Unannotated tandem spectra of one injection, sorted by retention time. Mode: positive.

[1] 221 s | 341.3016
341.2999	999
99.0092	128
323.2177	101
167.0687	97
267.2606	92
229.0411	85
152.0572	70
137.1337	66
251.0475	60
243.1122	59
228.0884	57
85.1024	52

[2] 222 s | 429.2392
429.2343	999
165.0880	74
59.0636	51
88.1187	18

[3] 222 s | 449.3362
59.0626	999
449.3355	861
417.3433	37

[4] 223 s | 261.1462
98.9760	999
158.9965	368
159.9979	292
99.9796	236
140.0016	176
160.0350	166
159.0326	165
141.0051	129
201.0634	114
178.0116	77
220.0585	73
201.0272	67
200.0194	59
142.0308	58
261.1462	48
54.9881	35

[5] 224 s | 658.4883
658.4872	999
177.0908	286
459.2575	56
598.4158	46
133.0654	26
641.3962	15

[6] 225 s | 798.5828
391.2829	999
149.0222	242
279.1567	95
167.0338	74
261.1469	41

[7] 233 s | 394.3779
59.0620	999
394.3737	474
150.0263	358
151.0285	357
149.0244	268
195.1219	248
377.3262	212
152.0322	94
271.9736	54
169.0404	50
167.0350	49
377.2302	42
89.0586	33
133.0818	33
133.0888	33
213.9338	32
71.0876	31

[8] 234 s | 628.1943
371.0993	999
355.0689	863
628.1904	674
445.1189	257
223.0629	247
281.0496	198
266.9997	172
429.0865	155
341.0165	146
593.1592	84
611.1680	80
297.0824	73
207.0327	57
285.0076	43
241.0721	40

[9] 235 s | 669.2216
669.2162	999
652.3448	458
59.0621	260
652.3747	117
609.3917	60
279.0869	59
607.1257	48
502.7891	43
597.4327	36
633.4095	24
530.8809	22
515.2007	22
319.2330	17

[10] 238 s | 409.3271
149.0224	999
392.2883	444
150.0267	438
409.3266	268
167.0338	132
280.1624	84
168.0369	63
279.1615	35

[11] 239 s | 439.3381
398.2914	999
149.0204	402
214.9528	394
286.1698	392
281.2475	327
173.0373	311
240.1492	259
285.1703	235
256.9623	223
397.2872	222
392.2900	220
379.3140	217
239.1475	215
333.3101	203
416.2968	170
258.9617	149
315.3055	148
95.0845	108
318.9864	99
102.1298	94
274.9741	92
258.9469	90

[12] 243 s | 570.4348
570.4347	999
177.0907	628
553.4790	131
517.4595	129
371.2061	123
489.4663	97
535.4738	69
133.0634	62
255.2311	30
499.4432	24

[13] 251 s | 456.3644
415.2713	999
439.3422	810
281.2479	583
439.3776	398
351.3262	324
299.2580	256
333.3150	240
396.2930	215
414.2687	180
263.2369	139
315.3047	123
245.2278	121
361.3086	108
421.3334	80
344.9422	72
397.2919	72
395.3492	63
279.2326	62
358.9583	52
421.4076	48
172.0430	44
379.3217	40

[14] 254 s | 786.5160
786.5117	999
184.0719	104
59.0621	67
396.2888	10
413.2692	5
661.1276	5

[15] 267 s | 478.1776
88.1130	999
371.1002	313
355.0690	244
281.0494	201
297.0807	99
478.1753	98
223.0629	80
266.9973	71
221.0835	57
207.0323	50

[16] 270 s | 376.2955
341.3012	999
256.9639	730
374.2725	357
359.3141	159
315.9995	112
274.9866	104
267.2670	83
55.0584	47
95.0839	41
341.1977	39
341.2289	39

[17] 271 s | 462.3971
427.2498	999
444.3835	420
462.3957	328
178.9999	94
247.0619	82
203.1057	63
151.0768	61
165.0900	50
427.3606	42
194.9930	39
177.0948	36
166.0870	34
263.0603	32

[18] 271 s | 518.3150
360.3228	999
518.3131	810
180.9753	257
438.3785	78
399.2755	56
360.2981	35

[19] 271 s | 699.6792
361.3267	999
362.3294	534
360.3222	525

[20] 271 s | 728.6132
391.2829	999
149.0236	421
279.1577	130
167.0338	119
261.1501	62
113.1329	35

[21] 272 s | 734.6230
397.2905	999
734.6210	567
415.3021	194
285.1651	107
397.3961	82
396.3943	75
173.0420	58
59.0627	31
396.2904	31

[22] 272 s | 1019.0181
344.3498	999
681.6803	796
1019.0090	184
343.3485	39

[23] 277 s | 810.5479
338.3412	999
417.1570	200
473.3161	196
417.2535	49
321.3164	48
184.0733	41
394.4034	37

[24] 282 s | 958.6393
621.3062	999
958.6375	320
565.2462	111
509.1849	92

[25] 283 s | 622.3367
510.1880	999
566.2500	712
454.1266	281
509.1849	279
223.0525	198
279.1153	165
336.1804	164
453.1231	157
280.1188	134
565.2486	116
272.2096	113
224.0551	112
335.1772	95
271.2051	88
434.1565	66
398.0624	46
215.1423	45
433.1552	44
397.0620	41
216.1460	39

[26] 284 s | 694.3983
694.3946	999
579.5358	236
74.0979	126
621.2970	63
621.3179	28
565.2484	20
509.1836	16
335.1873	8

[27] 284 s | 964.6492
964.6510	999
627.3176	471
645.3261	228
344.3531	24

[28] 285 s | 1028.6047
621.3095	999
638.3368	367
1028.6088	102
565.2474	80
509.1836	43

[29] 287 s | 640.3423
623.3132	999
511.1904	208
567.2529	190
640.3405	167
510.1879	115
566.2501	52
622.3124	47
455.1283	46
454.1254	38
336.1802	30

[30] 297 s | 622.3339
510.1877	999
566.2490	758
509.1826	348
454.1254	258
223.0510	181
336.1800	143
453.1222	140
279.1137	135
565.2492	114
280.1171	112
335.1763	111
272.2087	96
224.0548	91
271.2051	77
434.1582	53
215.1426	41
398.0606	40
397.0586	38
433.1553	36
216.1460	36

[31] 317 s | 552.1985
371.1004	999
355.0699	893
445.1188	483
552.1950	446
281.0497	360
223.0632	335
429.0840	244
341.0173	233
266.9998	190
207.0317	164
297.0828	130
221.0840	106
535.1547	65
225.0393	57
359.0186	51
285.0039	43
239.0987	41
73.0479	38
209.0180	33
313.1097	31

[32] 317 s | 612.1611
281.0507	999
355.0679	926
612.1615	920
297.0833	690
223.0630	420
299.0574	261
595.1396	236
400.9812	203
505.0880	166
207.0329	164
373.0797	67
487.0628	59
577.1346	43
353.9624	34
266.9911	33
595.1716	33
285.0051	30

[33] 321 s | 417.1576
417.1583	999
357.2510	191
335.1763	143
387.2737	115
147.1165	98
348.2358	87
361.0923	81
162.9443	70
229.0003	69
279.1124	39
143.0686	37
366.2556	30
357.2328	29
210.9940	23
57.0729	12
184.0732	11
57.0782	6

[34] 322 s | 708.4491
88.1134	999
649.4956	952
525.5070	779
621.3474	570
648.4959	195
524.5037	144
681.4286	98
678.4838	91
678.9955	87
500.5031	78
678.5111	54
649.4478	53
475.4768	49
495.4846	48
501.4603	47
501.4903	47
474.4700	46
280.2629	44
691.3753	44
677.9919	44
524.4741	41
519.4890	38

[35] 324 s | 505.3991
505.3963	999
59.0622	642
447.4015	155
391.3243	36
149.0225	30

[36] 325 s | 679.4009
184.0733	999
59.0616	523
621.3388	285
340.3569	145
677.4140	131
185.0746	131
621.3651	98

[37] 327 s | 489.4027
489.4052	999
59.0623	206
328.2541	66
431.3581	59
408.3592	33
400.9775	32
335.1080	30
295.1903	14
273.1140	13
317.1064	12

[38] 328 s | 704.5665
704.5635	999
184.0727	256
185.0768	109
186.0780	77
187.0791	14
686.5485	14
701.5554	12
697.5201	11

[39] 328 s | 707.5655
707.5629	999
648.4927	193
524.5010	124
500.4806	20
518.4918	19
492.4721	15
677.9865	14
494.4907	9
184.0757	7
647.2493	7

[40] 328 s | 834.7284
469.3649	999
834.7278	193
388.3542	109
774.5145	70
816.5775	49
388.3353	30

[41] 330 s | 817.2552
817.2530	999
219.1727	415
564.3411	236
688.3918	226
632.3286	171
782.5054	138
59.0620	92
346.1772	74
217.1597	58
744.4294	58
220.1735	32
785.9969	31
179.1036	31
260.1644	27
163.1092	26
744.4714	20
233.1929	20
800.5397	16
184.0759	14
800.5037	14

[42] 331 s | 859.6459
413.2655	999
469.3269	250
469.3645	105
799.5253	65
283.0140	35
797.4616	31
799.4753	30

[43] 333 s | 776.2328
776.2301	999
371.1019	413
355.0713	405
445.1198	207
741.1925	195
281.0518	186
429.0887	185
341.0165	172
503.1119	131
184.0727	112
223.0657	67
297.0830	65
593.4548	57
266.9959	53
519.1364	53
717.4547	41
717.4255	33
725.1542	31
415.0370	31
207.0321	24
147.0664	22
389.1171	20

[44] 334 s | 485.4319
485.4323	999
59.0628	664
425.3246	81
468.4271	43
59.0863	30

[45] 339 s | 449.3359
59.0626	999
431.3750	130
419.2426	39
150.0278	32

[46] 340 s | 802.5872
219.1732	999
220.1767	641
785.5228	309
729.4650	56
203.1428	38

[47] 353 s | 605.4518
605.4476	999
445.3637	582
545.3451	523
59.0620	502
429.3721	189
527.3436	167
575.4290	100
215.2613	76
427.3580	65
528.3188	48
215.1236	46
215.1143	31
485.3122	23

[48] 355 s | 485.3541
485.3561	999
467.3488	262
59.0624	147
219.0615	84
441.3727	72
468.4335	30
468.4427	30
173.1321	22
198.1462	19
180.1406	18
425.3256	17
467.3245	9
424.9720	8

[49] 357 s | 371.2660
371.2663	999
362.2597	348
162.9446	190
264.2666	158
294.1994	68
222.0145	62
180.9550	52
118.9201	40
82.0633	36
354.3568	33
129.0566	31
129.0650	22
148.1211	22
136.9335	21
59.0616	20
354.3725	19
104.1098	18
59.0675	17
135.9238	15
57.0718	13

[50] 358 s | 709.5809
709.5798	999
650.5035	316
526.5145	151
496.5019	17
502.4977	15
184.0732	15
520.5020	11

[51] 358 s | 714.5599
703.5716	999
714.5535	734
184.0723	402
666.4834	351
573.4852	237
542.4912	227
520.5084	38
502.4973	31

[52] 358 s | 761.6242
703.5702	999
184.0732	380

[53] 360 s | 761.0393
761.0367	999
184.0721	111
632.9137	38
520.5111	33
731.4936	32
703.5652	30
313.2772	24
185.0776	22
682.4538	18
609.9194	15
478.3394	13
656.4186	12
478.3106	12
597.4755	12
756.5448	10
524.2894	9
524.3230	9
682.4169	9
609.9298	9
462.7917	8
725.5547	6
86.0955	5

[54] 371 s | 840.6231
782.5657	999
840.6124	249
184.0728	139

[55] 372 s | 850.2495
850.2432	999
355.0693	424
371.0994	323
445.1181	205
429.0885	163
790.5012	151
815.2092	116
281.0511	114
341.0171	89
503.1049	54
184.0729	45
519.1421	41
297.0783	41
790.4662	40
223.0627	37
266.9983	33
415.0383	31
577.1208	30
359.0264	28
798.0360	28
389.1115	25
299.0657	24

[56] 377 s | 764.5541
623.5004	999
579.5304	150
184.0732	86

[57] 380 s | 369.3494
369.3465	999
147.1152	148
161.1290	113
219.2113	92
175.1471	88
135.1160	84
173.1355	54
119.0823	45
159.1117	42
243.2145	39
107.0867	39
229.1971	38
203.1860	35
93.0726	32
149.1268	30
133.0997	29
259.2441	27
217.1891	24
193.1956	23
313.2978	22
81.0697	7

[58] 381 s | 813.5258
184.0726	999
685.4210	226
806.5388	203
628.5327	201
806.5659	186
526.3212	141
782.5648	105
478.3216	104
796.5059	102
478.3371	82
810.9482	76
783.5788	75
623.4977	73
808.5886	57
502.3238	54
599.4989	49
550.3371	47
808.5375	46
550.3188	45
124.9958	37
809.5822	34
783.5439	34

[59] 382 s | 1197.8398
806.5622	999
782.5649	823
807.5710	637
1197.8395	605
804.5547	250
783.5718	234
184.0738	229
780.5436	118
830.5472	90
805.5460	89
832.5726	86
808.5759	76
758.5421	65
759.5933	65
781.5717	65
831.5624	63
1149.8390	58
809.5982	54
783.5362	47
758.5792	45
828.5593	43
782.6050	43

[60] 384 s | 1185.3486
782.5648	999
806.5648	745
1185.3442	591
758.5739	393
780.5508	228
804.5553	224
783.5664	222
805.5483	201
184.0724	149
830.5511	133
781.5552	104
828.5447	90
808.5776	87
759.5817	85
784.5703	82
807.5504	60
770.5702	57
794.5545	56
807.5710	54
780.5042	46
621.4883	43
746.4492	42

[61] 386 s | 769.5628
758.5651	999
580.5344	599
769.5599	457
184.0731	348
721.4766	165
597.4827	144
760.5744	101
761.5735	89
759.5638	78
579.5261	57
762.5807	49
502.3285	48
752.5461	45
575.5028	43
628.5291	33

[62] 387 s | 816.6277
758.5660	999
184.0729	207

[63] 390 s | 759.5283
184.0725	999
185.0752	469
757.1449	122
125.0000	101
497.3404	40
86.0978	38

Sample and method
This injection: method: positive mode; run type: pooled QC
Title: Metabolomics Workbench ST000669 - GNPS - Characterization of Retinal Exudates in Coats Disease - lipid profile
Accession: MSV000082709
